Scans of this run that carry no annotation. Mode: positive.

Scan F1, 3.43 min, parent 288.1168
120.0438:16 143.0614:9 144.0813:6 169.0751:12 190.0639:7 242.0857:9 243.1031:5 245.0873:10 271.0798:11 272.0849:9 288.1140:100

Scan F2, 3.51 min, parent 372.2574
132.0580:4 144.0815:4 158.0632:4 159.0683:3 160.0743:2 172.0766:4 173.0845:92 174.0900:6 186.0921:100 187.0977:15 198.0923:2 200.1068:13 214.1266:2 228.1402:6 242.1545:2 256.1703:2 268.1682:2 270.1863:13 271.1928:2 284.1741:2 286.1816:11 298.1813:98 299.1838:13 312.1999:5 338.2498:34 339.2542:8 354.2441:71 355.2495:12

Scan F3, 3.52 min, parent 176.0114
74.9698:4 77.0077:10 79.0239:4 86.0063:56 86.0366:8 88.0008:4 95.0102:100 95.0883:4 95.9999:17 96.9903:7 97.9991:7 103.9314:5 104.0158:27 107.0078:6 116.0060:39 119.0280:4 125.0116:16 128.0034:5 136.9601:3 137.0032:11 146.0060:13

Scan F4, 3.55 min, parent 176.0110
77.0016:11 77.9886:12 85.9816:6 86.0062:46 86.0419:5 86.9488:4 86.9944:14 87.9302:2 95.0097:100 96.0048:13 99.0744:4 104.0152:42 105.0186:3 107.0003:6 109.9921:5 116.0057:24 118.9439:2 119.9190:2 146.0077:4

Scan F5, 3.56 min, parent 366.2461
77.0347:1 79.0534:2 116.0508:2 118.0407:2 130.0698:2 139.0054:1 145.0383:2 150.9519:1 159.0682:43 160.0759:13 161.0797:2 170.0972:2 172.0761:31 173.0873:10 181.1015:1 184.0733:3 185.0831:6 186.0941:3 196.0695:1 197.0820:1 198.0945:6 209.0946:2 259.0617:2 266.1638:1 268.1678:25 286.0952:1 353.7717:2 366.2425:100

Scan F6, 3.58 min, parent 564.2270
143.0856:2 189.0597:3 199.0746:9 205.0504:8 217.0542:4 217.0872:4 219.1021:9 227.0725:5 235.0575:8 241.0878:3 243.0654:7 244.0738:5 259.0616:8 259.0983:35 260.0577:3 260.1019:6 274.0850:6 285.1158:3 289.1083:43 290.1082:7 301.1095:3 313.1142:4 325.1454:8 413.0999:2 451.1350:6 519.2042:3 547.2001:100 548.1998:28

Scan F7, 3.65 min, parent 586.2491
211.0752:2 227.0328:2 255.0651:21 256.0682:3 268.0732:3 269.0800:1 270.0865:5 283.0961:1 285.1124:100 286.1151:15

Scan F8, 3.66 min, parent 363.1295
79.0234:2 171.0814:2 183.0800:4 184.0503:1 197.0609:2 199.0748:5 201.0561:3 211.0762:4 212.0461:2 212.0798:2 213.0551:4 225.0922:3 227.0340:8 227.0699:6 228.0756:1 229.0509:2 239.0313:1 240.0429:6 253.0490:5 254.0560:3 255.0657:59 256.0697:10 268.0720:5 269.0808:7 270.0898:7 283.0952:2 285.1122:100 286.1143:12

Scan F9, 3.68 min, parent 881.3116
99.0440:9 111.0421:9 268.0755:6 285.1068:17 305.0765:17 319.1010:7 343.0960:6 344.0894:6 345.1132:7 347.0918:11 348.1176:7 369.1116:6 371.1142:6 387.1241:11 388.1272:8 407.1184:8 497.1972:6 519.1706:8 533.1351:11 533.1879:36 534.1844:11 535.1884:8 561.1757:21 562.1870:8 579.1846:100 580.1900:20 597.1989:44 598.1973:20

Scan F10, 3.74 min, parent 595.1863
97.0653:27 111.0440:53 129.0533:25 153.0549:20 275.0730:26 275.1130:18 283.0632:22 291.0641:22 292.0810:30 293.0811:62 303.0659:39 317.0819:29 319.0952:37 321.0777:37 335.0933:18 363.0866:50 381.0973:36 393.0997:27 405.0994:59 421.0801:17 423.1078:100 424.1118:42 449.1183:22 507.1696:52 515.1340:20 533.1493:36 535.1513:27 595.1804:24

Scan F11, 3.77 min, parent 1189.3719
101.0608:13 111.0453:23 125.0584:9 129.0544:30 293.0755:9 294.0806:20 295.0573:9 303.0667:17 317.0799:15 321.0756:14 347.0938:10 363.0879:27 367.0747:12 380.2556:26 405.0936:32 406.0960:12 411.1083:11 423.1090:38 449.1221:18 507.1636:33 508.1598:11 515.1559:14 533.1502:31 535.1636:27 577.1732:19 578.1729:9 595.1834:100 596.1859:33

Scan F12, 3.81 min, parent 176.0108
86.0056:33 86.9778:12 86.9961:21 90.0011:7 95.0098:100 95.0633:3 96.0002:29 102.9519:5 104.0151:30 107.0028:6 107.9945:9 116.0076:60 117.9967:7 119.0493:10 119.9883:7 122.9560:4 125.0162:22 146.0074:11

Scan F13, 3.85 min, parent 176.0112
76.9992:13 86.0021:42 86.9931:11 90.0011:11 95.0109:100 95.0879:8 95.9963:26 97.9932:11 104.0146:79 107.0009:11 116.0051:28 125.0134:59 136.9614:11 146.0066:8

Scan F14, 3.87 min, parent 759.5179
173.0784:4 186.0892:6 187.0963:1 256.1324:5 257.1388:1 282.1880:3 298.1761:2 364.2653:3 380.1953:3 380.2585:100 381.1075:1 381.1967:2 381.2612:19 382.2734:16 759.5128:1

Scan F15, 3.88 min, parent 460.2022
83.0497:100 91.0201:9 106.8986:13 171.0781:5 175.0338:8 202.1246:6 204.0715:9 215.0328:8 224.1049:6 227.0677:19 228.0702:6 237.2139:5 241.0834:8 243.0665:49 245.0767:11 285.0841:6 294.1812:7 325.1049:5 327.1234:60 328.1247:11 343.1283:15 394.2382:11 443.2730:6 445.1042:9

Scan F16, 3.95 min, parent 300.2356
91.0519:4 107.0865:7 121.1032:8 123.1201:11 130.0671:15 145.0520:5 145.0932:5 146.0617:11 151.1085:5 158.0592:22 159.0688:100 160.0696:13 171.0108:7 172.0781:38 173.0779:58 174.9363:6 186.0932:6 187.0900:5 190.0412:4 200.1065:13 205.1965:6 214.1205:4 222.1518:5 228.1338:7 255.0828:6

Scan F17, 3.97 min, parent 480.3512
159.0698:4 171.0798:3 173.0825:22 175.0350:5 186.0905:44 187.0953:8 200.1071:8 201.1121:6 212.1078:3 213.1093:3 227.0686:13 228.1460:4 245.0817:18 282.1853:3 284.1627:5 315.1204:10 324.1967:3 324.2263:5 329.1350:3 363.2516:4 364.2617:24 365.2780:5 392.2521:4 444.3222:14 445.3279:6 462.3359:100 463.3346:30 480.3460:13

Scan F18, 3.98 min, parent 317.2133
105.0425:7 129.0680:7 142.1240:4 157.1024:7 158.0615:4 162.9730:13 191.0237:5 246.0865:8 261.0973:5 317.2090:100

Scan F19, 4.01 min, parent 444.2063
70.0565:1 77.0377:1 83.0147:1 83.0491:100 84.0520:6 128.0623:2 156.0893:1 159.0491:1 172.0806:2 174.0651:1 175.0352:5 199.0731:4 201.0569:2 217.0776:2 227.0061:1 227.0672:46 228.0698:9 241.0839:1 245.0792:9 281.1144:8 285.0716:1 299.1621:2 326.8129:1 327.1179:45 328.1215:10 334.7092:1

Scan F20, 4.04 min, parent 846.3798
71.0483:2 83.0485:11 84.0519:2 175.0381:7 176.0429:1 184.0523:1 185.0551:2 193.7942:1 199.0372:1 215.0679:1 217.0861:5 227.0683:76 228.0726:10 245.0794:100 246.0813:11 281.1166:1 315.1207:85 316.1246:12 317.1258:1 327.1206:17 328.1256:4 329.1240:2 330.1283:1 420.2894:1 432.1935:3

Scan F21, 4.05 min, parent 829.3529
71.0510:2 83.0490:8 98.0675:1 153.0859:1 171.0754:1 175.0405:5 181.0670:3 185.0570:1 189.0561:3 199.0719:5 215.0647:2 217.0841:3 227.0689:81 228.0726:5 245.0788:100 246.0829:14 294.1348:1 315.1203:75 316.1245:11 327.1192:9 327.2675:1 328.1318:1 332.2123:1 394.7429:1

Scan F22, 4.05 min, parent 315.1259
103.0530:3 128.0621:10 131.0462:4 141.0743:7 147.0414:10 153.0682:13 155.0479:16 156.0572:8 157.0620:6 159.0511:5 161.0229:4 171.0468:7 171.0805:9 172.0452:6 175.0380:84 179.0605:4 181.0615:3 182.0739:3 184.0479:6 189.0172:5 189.0532:6 191.0300:3 199.0402:5 199.0715:11 227.0699:100 245.0808:85 246.0836:12 263.1017:6

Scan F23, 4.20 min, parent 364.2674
91.0552:1 132.0573:2 158.0547:1 159.0701:9 160.0745:3 173.0820:21 174.0900:7 186.0908:45 187.0959:12 188.1005:3 191.8764:1 200.1095:3 212.1087:2 214.1170:2 227.0360:1 228.0792:1 255.0690:2 255.1529:1 256.0706:2 268.1602:1 285.1129:4 286.1160:5 286.3098:2 296.2021:2 308.1975:2 321.2056:1 334.2221:1 364.2633:100

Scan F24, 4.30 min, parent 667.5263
173.0828:3 186.0912:4 301.0687:1 328.1907:1 328.2630:83 329.2662:17 330.2660:1 340.2628:100 341.2654:19 342.2700:2

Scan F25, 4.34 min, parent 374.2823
132.0556:5 144.0803:3 159.0691:10 173.0833:48 174.0530:3 174.0887:6 184.0763:4 186.0905:94 187.0986:30 188.1042:4 200.1053:12 212.1051:4 214.1196:4 228.1416:6 238.1219:3 254.1511:3 268.1643:3 270.1898:3 282.1824:4 284.2002:3 306.1909:2 310.2189:2 362.2278:3 364.2616:34 364.8766:4 365.2690:8 366.2785:100 367.2843:27

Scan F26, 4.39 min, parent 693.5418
173.0833:6 174.0869:1 186.0910:5 187.0989:1 328.2624:81 329.2652:18 330.2759:1 366.2786:100 367.2826:24 368.2848:1

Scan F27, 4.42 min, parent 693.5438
173.0842:4 186.0887:3 201.1165:1 327.2499:1 328.2046:2 328.2628:85 329.2667:13 340.2576:1 366.2194:2 366.2786:100 367.2808:21 368.2821:1

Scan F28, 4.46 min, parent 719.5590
173.0833:5 186.0919:7 187.0969:2 227.0691:1 327.1265:1 354.2786:93 355.2824:19 356.2850:2 366.2782:100 367.2829:25 368.2878:2

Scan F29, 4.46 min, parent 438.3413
132.0531:8 132.9188:8 134.0613:10 158.0601:7 159.0982:7 160.0725:16 172.0775:13 173.0871:8 186.0883:33 188.0676:7 198.0867:9 200.1065:7 224.1069:13 226.1225:10 255.2810:7 284.0848:9 296.1669:12 298.2226:34 339.0071:7 340.2697:7 352.2657:20 353.2692:8 364.2666:12 367.1402:7 370.1470:7 414.7768:7 420.3253:62 438.3372:100

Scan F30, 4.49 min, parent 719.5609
83.0499:8 134.0541:2 145.8216:2 173.0877:6 186.0891:4 199.0779:2 227.0685:5 230.0972:2 245.0832:7 270.1516:2 327.1190:6 328.1218:4 328.2629:3 340.2598:3 341.2603:2 350.2397:2 354.2228:3 354.2794:60 355.2423:4 355.2778:14 366.2352:3 366.2774:100 367.2845:16 380.2584:6 380.2981:3 381.2599:3 409.6632:2 508.7618:2

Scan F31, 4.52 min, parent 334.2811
79.0222:35 88.0768:1 102.0923:3 130.1254:2 256.2631:100 257.2663:15

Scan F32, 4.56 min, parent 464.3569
173.0824:5 186.0902:7 187.0982:14 198.0924:6 210.0878:7 212.1052:7 224.1064:11 226.1320:4 227.1270:3 238.1227:4 243.2312:3 250.1222:3 264.1459:2 270.2210:3 312.2339:5 324.2318:45 325.2331:6 326.2410:4 360.2617:6 362.2551:2 364.2642:5 369.4008:3 376.2642:5 378.2805:21 390.2747:7 446.1961:3 446.3430:100 447.3410:24

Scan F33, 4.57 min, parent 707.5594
173.0820:4 174.0878:2 186.0919:3 187.1022:1 340.2695:1 341.2675:2 342.2024:2 342.2785:94 343.2833:21 344.2877:2 366.2783:100 367.2826:25 368.2878:3

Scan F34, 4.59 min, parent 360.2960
79.0224:100 83.0537:4 83.0889:16 93.0684:6 95.0886:14 123.1147:5 125.0970:12 131.0866:7 135.1178:5 159.0713:7 186.0937:9 192.1021:8 196.1126:6 198.0585:11 212.2000:5 223.2214:5 240.2682:4 247.2432:18 266.2593:5 282.2785:42 283.1779:5 283.2601:5 284.1694:6 305.0995:7 312.2344:8 331.2490:6

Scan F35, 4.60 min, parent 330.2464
102.0466:2 130.0425:3 134.0969:2 146.0580:2 159.0576:2 160.0712:2 170.0590:2 171.0648:2 174.0552:2 174.0825:1 175.0570:1 178.0537:2 188.0729:2 189.0799:36 190.0465:2 190.0786:4 202.0843:10 202.1758:1 203.0895:2 244.1208:2 303.2479:1 320.1106:2 330.2437:100

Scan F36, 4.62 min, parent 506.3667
158.0966:9 172.0746:5 173.0820:6 186.0927:5 187.0991:20 198.0928:9 200.1071:23 201.1134:5 212.1070:8 226.1219:6 256.1681:6 302.1520:6 328.1241:9 340.2648:9 352.2635:93 353.2685:11 380.2542:18 381.2662:5 420.3279:5 432.2948:6 446.3212:6 460.3516:6 470.3396:18 471.3486:6 488.3536:100 489.3559:28 490.3626:8 506.3680:43

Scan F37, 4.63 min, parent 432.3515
83.0498:3 119.0512:5 134.0973:3 135.0692:8 143.0868:3 147.8422:3 150.0560:3 150.0927:100 151.0941:9 163.1469:4 180.0994:4 199.0983:3 207.1325:2 214.1418:4 227.0417:3 227.0728:11 245.0777:4 246.0812:3 310.2401:4 315.1306:3 318.2695:2 327.1118:5 350.2443:3 359.0717:2 375.2022:3 414.3307:25 415.3495:4 416.0171:2

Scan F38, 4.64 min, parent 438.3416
158.0959:13 160.0781:11 172.0769:7 173.0818:7 188.1110:5 189.1061:4 200.0668:4 201.1195:5 208.1115:5 210.0952:9 211.0956:7 221.1165:4 224.1077:7 225.1111:7 238.1257:7 242.1919:8 296.2015:5 298.2188:29 310.2174:4 334.2708:5 352.2623:28 353.2700:5 364.2671:8 365.2575:4 420.1396:4 420.3260:100 421.2936:6 421.3273:24

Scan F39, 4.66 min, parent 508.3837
158.0962:16 160.0734:11 172.0752:11 174.0907:5 187.0984:13 188.1070:6 200.1051:7 212.1109:7 214.1217:5 226.1171:4 266.1562:5 291.1673:4 342.2822:7 352.2642:42 353.2686:7 354.2805:59 355.2823:21 364.2642:5 366.2777:16 382.2768:9 420.3281:22 432.3271:4 472.3580:20 473.3623:7 474.7154:6 490.3700:100 491.3747:30 508.3784:67

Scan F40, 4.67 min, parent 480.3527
173.0831:22 174.0869:2 184.0774:2 186.0910:21 187.1004:6 188.0989:1 200.1078:2 212.1051:2 214.1220:1 228.1344:2 307.1888:1 363.2582:1 364.2651:100 365.2675:23

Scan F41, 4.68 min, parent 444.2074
83.0498:100 107.1019:4 121.1023:6 135.1175:6 144.0911:3 153.0701:6 172.0916:4 173.0673:4 175.0394:7 184.0524:4 199.0760:6 206.9944:3 215.0729:4 227.0726:67 228.0723:15 229.0799:4 241.0817:4 245.0797:15 246.0803:5 255.0661:5 281.1199:5 286.1683:4 327.1246:70 328.1279:11 367.2880:4 375.2908:4 382.2922:4 426.2879:4

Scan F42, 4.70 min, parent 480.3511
93.0719:2 95.0839:2 106.0760:1 125.0826:2 148.0748:1 151.1137:1 159.0691:1 164.1600:2 172.1015:2 173.0820:13 174.0869:3 186.0912:27 187.1016:3 192.1040:2 210.0886:2 228.1279:1 229.1558:2 245.9317:3 268.1140:1 306.2355:2 307.8682:1 332.2659:1 364.2640:100 365.2657:22 392.2869:2 427.3359:2 435.3400:3 448.3046:1

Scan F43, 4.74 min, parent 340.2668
71.0847:1 130.0676:2 134.0571:1 144.0854:1 159.0671:1 160.0842:2 162.0553:1 166.9613:1 173.0621:2 173.0866:21 186.0902:31 187.0569:2 187.0967:11 200.1073:3 242.1548:2 242.9863:1 243.1452:1 257.1780:1 310.1586:1 331.2285:1 337.0785:1 340.2654:100

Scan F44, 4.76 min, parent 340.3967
85.1011:1 130.0705:2 131.0508:1 132.0579:4 143.0731:1 144.0888:3 159.0691:4 173.0830:31 174.0890:6 175.0885:2 186.0912:51 187.0984:17 189.1585:2 191.0594:2 200.0655:2 200.1083:4 201.1038:1 214.0977:2 214.1387:2 229.1375:1 242.1567:5 243.1604:2 258.2488:2 270.1871:2 283.2445:2 312.2245:1 319.3488:2 340.3952:100

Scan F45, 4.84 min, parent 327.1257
74.9403:21 80.9491:19 117.0647:10 131.0482:16 132.0555:54 137.9340:30 159.0679:21 170.0739:13 173.0809:100 179.1070:29 184.0718:22 186.0562:33 186.0916:69 200.0999:15 213.8749:20 286.3068:37 312.1713:22

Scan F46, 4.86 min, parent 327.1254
83.0478:18 118.9656:8 158.0605:21 159.0583:7 160.0810:8 173.0862:100 174.0852:8 186.0915:53 235.8929:7 285.1098:10 285.3000:13 286.3006:24 287.3140:7

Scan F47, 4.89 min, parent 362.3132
79.0217:26 129.0674:8 133.9747:6 153.9618:8 177.0546:12 185.0989:6 185.9400:13 186.0913:8 196.1024:7 202.0251:7 211.0811:14 211.1128:9 215.1423:6 223.0385:7 224.8817:12 227.0453:6 229.8938:7 239.0292:20 240.0395:6 253.0515:9 253.0805:7 253.7353:6 255.0719:95 269.0777:13 278.1394:9 284.2941:89 285.1096:100 285.2935:11

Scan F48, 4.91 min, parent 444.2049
83.0501:100 84.0526:3 128.0629:3 137.1327:2 153.0785:3 171.0865:3 173.0226:2 173.0828:2 175.0405:8 175.8162:2 187.0388:2 199.0371:4 199.0714:6 200.0481:3 213.0073:3 215.0659:4 227.0713:66 228.0759:6 245.0813:12 248.1083:2 281.1136:5 283.1338:6 306.2749:3 309.1086:4 319.8061:3 327.1231:64 328.1276:7 414.3135:2

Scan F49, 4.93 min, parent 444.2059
83.0497:100 84.0509:2 95.0876:2 114.1518:4 143.0880:2 155.0463:3 175.0407:3 186.0916:3 187.0397:2 187.0951:3 189.0592:4 198.0720:3 199.0736:2 201.1068:3 209.0748:2 217.0901:3 227.0698:58 228.0751:10 245.0847:6 253.0842:3 281.1142:9 282.1102:4 283.1310:4 285.1022:3 309.1112:4 314.2968:3 327.1237:73 328.1267:24

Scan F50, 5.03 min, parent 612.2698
89.0639:8 91.0385:9 116.0530:100 118.0511:9 128.1428:6 138.0685:7 148.0206:14 162.1071:9 172.1156:88 186.1014:7 189.0762:8 204.0875:58 236.0564:11 269.0957:8 270.8636:6 280.2304:7 286.1349:8 292.8649:7 364.2513:11 364.6682:7 371.2178:6 378.2935:8 389.2365:7 435.0770:7 487.2459:7 521.2425:10 572.0301:7 603.4148:10

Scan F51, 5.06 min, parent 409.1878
88.0198:6 94.0663:10 108.0430:6 116.0542:88 118.0461:7 134.0618:7 148.0261:6 155.0819:5 158.0539:10 172.1173:100 173.0841:5 173.1151:7 187.1004:5 204.0872:69 206.0846:5 244.1160:5 407.0378:5

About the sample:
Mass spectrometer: Maxis II HD Bruker q-TOF
Study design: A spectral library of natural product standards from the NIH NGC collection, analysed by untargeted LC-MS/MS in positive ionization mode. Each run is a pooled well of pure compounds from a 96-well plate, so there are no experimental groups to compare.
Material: 4-[2-(3,5-dimethyl-2-oxocyclohexyl)-2-hydroxyethyl]piperidine-2,6-dione
Run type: standard
Study: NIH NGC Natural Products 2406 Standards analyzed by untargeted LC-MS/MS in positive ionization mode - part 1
